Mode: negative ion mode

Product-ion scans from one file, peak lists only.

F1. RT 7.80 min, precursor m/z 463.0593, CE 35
mass/charge: 232.9947 287.0101 288.0135 295.0003 343.0984 365.0823 417.0287 445.1767 446.1803
Abundance: 2 100 6 27 6 6 8 45 7

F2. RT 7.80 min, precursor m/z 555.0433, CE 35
mass/charge: 188.9856 189.9891 210.9675 365.0483 379.0100 380.0133 386.9998
Abundance: 49 2 4 8 100 9 19

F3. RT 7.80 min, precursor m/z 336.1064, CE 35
mass/charge: 95.0245 113.0367 114.0402 157.0307 160.0572 161.0607 175.0430 176.0467 290.0063 306.1373
Abundance: 7 100 4 4 53 4 71 3 3 5

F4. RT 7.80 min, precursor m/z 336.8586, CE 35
mass/charge: 113.0239 152.9171 215.0013 216.9089 216.9807 238.8783 248.9893 292.0309 300.9197 318.1099
Abundance: 2 5 4 100 3 2 14 3 2 3

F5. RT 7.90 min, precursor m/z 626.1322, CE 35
mass/charge: 361.0475 362.0202 449.9089 497.0552 505.9917 527.6798 528.6908 580.1257 581.1309
Abundance: 2 5 8 2 3 3 3 100 43

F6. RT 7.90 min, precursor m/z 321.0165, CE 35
mass/charge: 172.0636 195.0536 213.0641 224.0019 226.0175 239.0435 241.0591 245.9839 257.0540 275.9046
Abundance: 21 16 29 26 100 11 28 8 58 13

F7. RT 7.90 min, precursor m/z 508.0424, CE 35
mass/charge: 318.0306 319.0335 325.9030 329.9595 331.9572 374.0566 387.7749 420.0621 427.9008 464.0519
Abundance: 100 14 8 8 16 11 13 32 16 33

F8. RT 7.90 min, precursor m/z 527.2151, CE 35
mass/charge: 242.0127 244.0071 263.1033 264.1068 265.1089 266.1116 354.0819 412.1038 512.1106 513.1639
Abundance: 14 27 91 100 88 21 23 17 14 13

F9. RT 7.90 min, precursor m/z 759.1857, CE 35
mass/charge: 446.9839 451.0829 494.7543 495.0732 496.0775 580.1259 581.1307 660.5984 661.6019 679.6069
Abundance: 10 6 14 37 10 100 30 9 7 6

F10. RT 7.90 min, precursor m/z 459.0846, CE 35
mass/charge: 172.9909 173.9945 216.9089 218.9043 263.1033 338.8158 339.0652 360.8157 413.9813
Abundance: 100 4 4 3 3 3 8 5 6

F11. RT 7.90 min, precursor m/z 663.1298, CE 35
mass/charge: 262.9653 263.9494 381.0070 399.0175 400.0203 417.0282 646.1018
Abundance: 4 4 17 100 9 5 5

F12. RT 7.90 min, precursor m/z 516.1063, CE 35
mass/charge: 150.0557 230.0125 231.0160 250.8468 251.9946 252.8423 263.1036 396.7872
Abundance: 5 100 5 3 3 6 3 15

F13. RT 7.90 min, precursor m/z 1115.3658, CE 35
mass/charge: 565.1604 587.1423 829.2710 830.2739 833.2417 851.2527 852.2558
Abundance: 11 8 100 29 2 62 17

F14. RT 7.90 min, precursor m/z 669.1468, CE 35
mass/charge: 263.1034 383.0525 384.0554 405.0352 406.7424 549.1960
Abundance: 7 100 9 19 4 5

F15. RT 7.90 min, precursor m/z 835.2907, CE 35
mass/charge: 263.1033 307.0675 549.1958 550.1988 571.1781 571.8797 572.1811 572.8858
Abundance: 10 12 100 17 27 2 5 7

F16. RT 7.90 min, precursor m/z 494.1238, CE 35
mass/charge: 230.0125 263.1038 312.8309 319.0818 374.8054 396.7873 414.9894 451.0831 476.1130 476.7461
Abundance: 14 4 4 4 28 34 3 100 7 3

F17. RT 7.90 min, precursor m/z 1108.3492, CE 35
mass/charge: 536.1355 580.1253 581.1281 843.0074 844.0087 844.2359 845.0059 845.2387
Abundance: 12 100 16 3 8 84 3 27

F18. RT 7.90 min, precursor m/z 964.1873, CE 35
mass/charge: 391.9742 435.9639 436.9706 673.2298 699.8489 700.0745 701.0763
Abundance: 6 16 7 3 2 100 39

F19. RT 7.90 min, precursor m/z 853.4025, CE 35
mass/charge: 290.1190 291.1227 632.2926
Abundance: 100 8 2

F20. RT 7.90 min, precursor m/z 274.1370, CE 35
mass/charge: 145.0631 153.1053 154.1087 159.0802 192.9982 197.0993 198.1028 229.1075 230.0312 257.1268
Abundance: 5 100 10 3 3 95 7 4 3 11

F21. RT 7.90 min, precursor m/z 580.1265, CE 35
mass/charge: 273.0329 317.0225 318.0305 446.0651 536.1358 537.1383 562.1214 563.1239
Abundance: 4 2 10 8 100 20 3 5

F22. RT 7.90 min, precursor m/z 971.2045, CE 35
mass/charge: 685.1105 689.0815 707.0919 708.0948
Abundance: 6 4 100 23

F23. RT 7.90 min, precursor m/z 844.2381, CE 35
mass/charge: 318.0305 536.1358 537.1388 579.1368 580.1259 581.1304
Abundance: 2 18 3 2 100 39

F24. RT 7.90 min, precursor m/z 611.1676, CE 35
mass/charge: 346.0259 565.1608 566.1638
Abundance: 2 100 20

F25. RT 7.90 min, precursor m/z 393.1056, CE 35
mass/charge: 180.0476 189.0059 195.0724 196.0766 197.0272 209.0896 217.0566 237.0871 333.0782 334.0823
Abundance: 7 12 100 5 4 6 17 32 37 4

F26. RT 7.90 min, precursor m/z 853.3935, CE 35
mass/charge: 290.1089 291.1125 632.2816 844.4529
Abundance: 100 8 2 3

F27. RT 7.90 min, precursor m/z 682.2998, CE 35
mass/charge: 263.1035 396.7877 416.9904 417.9913 418.1868 418.9858 419.1897 564.8384 664.8708 665.0877
Abundance: 26 28 34 50 100 69 15 18 10 20

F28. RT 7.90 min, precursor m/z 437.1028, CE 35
mass/charge: 172.9910 263.1033 301.9036 302.9062 319.0357 338.8353 392.9782 393.9704 418.9613 419.9670
Abundance: 24 3 100 6 3 3 19 5 28 3

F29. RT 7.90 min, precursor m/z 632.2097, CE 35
mass/charge: 263.1030 366.9697 367.9782 368.0979 368.7878 368.9818 503.0580 534.7044 587.1422 589.0962
Abundance: 13 17 20 100 67 16 15 13 23 33

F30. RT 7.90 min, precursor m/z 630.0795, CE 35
mass/charge: 249.9565 365.9293 365.9671 366.9738 454.0459 500.0548 501.0551 509.7187 532.7031 586.0881
Abundance: 15 11 100 49 37 26 14 10 9 9

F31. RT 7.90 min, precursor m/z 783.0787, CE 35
mass/charge: 254.8558 518.9666 519.9693
Abundance: 4 100 10

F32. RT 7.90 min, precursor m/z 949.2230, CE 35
mass/charge: 685.1100 686.1127
Abundance: 100 18

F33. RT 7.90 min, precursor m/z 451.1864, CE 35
mass/charge: 268.0794 286.0917 398.1332 415.1612 416.1678 433.1731 434.1768
Abundance: 5 5 7 47 9 100 14

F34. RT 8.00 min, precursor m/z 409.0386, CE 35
mass/charge: 162.8930 311.0704 329.9596 346.9760 362.0198 363.0263 365.9972 366.0305 390.1299 391.9768
Abundance: 83 15 17 15 48 75 32 22 24 100

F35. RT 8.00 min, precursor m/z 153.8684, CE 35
mass/charge: 96.9594 108.0211 109.0287 109.0652 110.0320 123.0448 125.0234 135.0448 138.0318 139.0033
Abundance: 4 10 100 9 6 36 5 21 29 17

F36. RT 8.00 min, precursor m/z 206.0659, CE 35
mass/charge: 161.9381 162.9758 163.0051
Abundance: 100 2 3

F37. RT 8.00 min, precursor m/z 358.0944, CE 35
mass/charge: 113.0354 175.0417 182.0456 183.0495
Abundance: 3 3 100 7

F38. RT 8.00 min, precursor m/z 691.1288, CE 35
mass/charge: 263.1034 308.9746 405.0348 409.0058 427.0165 428.0198 573.0851 592.7216 671.1212 673.8174
Abundance: 26 7 16 12 100 9 12 12 4 4

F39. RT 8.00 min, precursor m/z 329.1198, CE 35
mass/charge: 95.0232 113.0355 151.0548 153.0706 154.0741 175.0418 210.0610 285.0889 310.1075 311.1073
Abundance: 9 100 8 77 5 53 4 12 8 17

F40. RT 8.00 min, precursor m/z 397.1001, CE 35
mass/charge: 237.9627 254.8561 316.9652 321.0833 328.0097 351.0033 351.0491 351.9898 352.9270 379.0911
Abundance: 45 100 43 28 60 66 53 38 36 80

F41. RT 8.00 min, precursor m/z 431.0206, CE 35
mass/charge: 182.0277 247.9844 263.1034 301.9778 311.0702 387.9800 392.9644 393.9929 412.0799 413.9824
Abundance: 18 100 40 41 17 12 10 13 28 33

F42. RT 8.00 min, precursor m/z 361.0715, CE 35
mass/charge: 207.9551 242.0126 263.1034 264.1067 274.0407 299.0337 315.0285 318.0304 325.0128 343.0233
Abundance: 4 13 29 4 9 13 4 100 4 9

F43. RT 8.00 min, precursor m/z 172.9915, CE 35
mass/charge: 85.0280 88.0389 94.0362 109.0273 111.0065 111.0793 129.0166 154.0842 155.0681
Abundance: 7 2 21 100 19 11 41 9 3

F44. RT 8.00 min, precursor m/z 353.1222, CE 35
mass/charge: 113.0357 135.0586 173.0626 175.0420 179.0525 180.0560 191.0748 192.0784 262.8837 334.0947
Abundance: 3 8 3 4 48 4 100 6 3 5

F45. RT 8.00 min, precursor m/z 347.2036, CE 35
mass/charge: 113.0348 129.0313 157.0284 173.0376 175.0404 271.1802 287.1766 302.0289 329.1909 330.1944
Abundance: 27 9 23 3 6 9 24 4 100 10

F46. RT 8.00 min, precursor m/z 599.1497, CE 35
mass/charge: 219.0270 313.0558 335.0379 336.0413 387.8170 423.1168 461.1170 462.1203 478.7894 500.7713
Abundance: 6 4 100 8 5 12 34 4 9 16

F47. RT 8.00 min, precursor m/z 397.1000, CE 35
mass/charge: 254.8560 278.9378 316.9647 321.0833 328.9295 351.0490 351.0773 351.9913 352.9273 379.0926
Abundance: 100 18 27 20 17 42 16 36 25 49

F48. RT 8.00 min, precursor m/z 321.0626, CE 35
mass/charge: 124.0070 234.9738 241.0715 241.1079 251.9783 263.1034 264.1069 274.8252 277.0285 285.9276
Abundance: 3 4 16 6 3 100 10 3 4 3

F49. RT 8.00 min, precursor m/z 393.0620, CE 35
mass/charge: 216.0272 272.8287 274.0021 347.0556 348.0589
Abundance: 3 4 3 100 13

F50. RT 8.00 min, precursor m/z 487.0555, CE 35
mass/charge: 172.9909 173.9943 263.1032 294.9735 325.0253 368.0980 389.7695 406.9930 407.9942 469.1336
Abundance: 100 6 9 8 7 23 88 54 33 6

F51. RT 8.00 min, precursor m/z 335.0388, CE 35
mass/charge: 112.0162 135.0059 153.0165 183.0313 184.0235 197.0063 203.0322 205.0132 206.0053 291.0486
Abundance: 13 98 23 12 11 72 21 14 12 100

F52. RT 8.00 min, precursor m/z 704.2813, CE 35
mass/charge: 263.1034 389.7696 392.0596 418.1867 419.1900 438.9722 439.9731 440.9680 528.8021 605.8245
Abundance: 16 14 7 100 14 10 14 18 7 9

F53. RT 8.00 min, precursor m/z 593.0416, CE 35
mass/charge: 399.0180 413.9818 414.9886 494.7544 495.7546 526.1133 548.0953
Abundance: 3 67 21 100 3 2 12

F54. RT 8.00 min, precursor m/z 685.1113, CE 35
mass/charge: 285.9312 402.9889 420.9994 422.0023 567.0683 668.0837
Abundance: 3 12 100 9 3 3

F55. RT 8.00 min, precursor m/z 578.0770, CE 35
mass/charge: 313.9649 331.9756 381.0070 399.0175 400.0206 417.0281 443.8350 534.1407 560.8937
Abundance: 7 2 6 100 10 7 2 9 3

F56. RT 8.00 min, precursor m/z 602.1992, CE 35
mass/charge: 338.0875 361.9617 468.0464 472.8214 503.7023 558.1175 565.1605 566.1635 584.0973 585.1014
Abundance: 100 40 42 26 23 82 39 31 54 39

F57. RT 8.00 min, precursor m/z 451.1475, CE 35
mass/charge: 268.0570 286.0675 360.8444 398.0989 404.9680 415.1255 416.1324 433.1359 434.1392
Abundance: 5 5 2 7 2 48 8 100 13

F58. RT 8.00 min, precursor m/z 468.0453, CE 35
mass/charge: 181.9910 216.9088 263.1032 339.9237 348.0511 370.0772 370.7955 420.9993 422.0028 450.8986
Abundance: 14 16 26 31 29 100 17 18 13 40

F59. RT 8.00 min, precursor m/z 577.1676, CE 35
mass/charge: 216.9088 313.0556 316.0351 399.0172 456.8068 478.7892 534.1400 558.1200 559.1228 560.1223
Abundance: 12 21 11 54 9 62 100 38 63 12

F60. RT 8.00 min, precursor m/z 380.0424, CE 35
mass/charge: 182.0276 183.0311 204.0095 222.0225 224.0382 246.0203 276.0307 320.0206 362.0311 363.0375
Abundance: 100 5 31 9 12 8 8 20 20 5
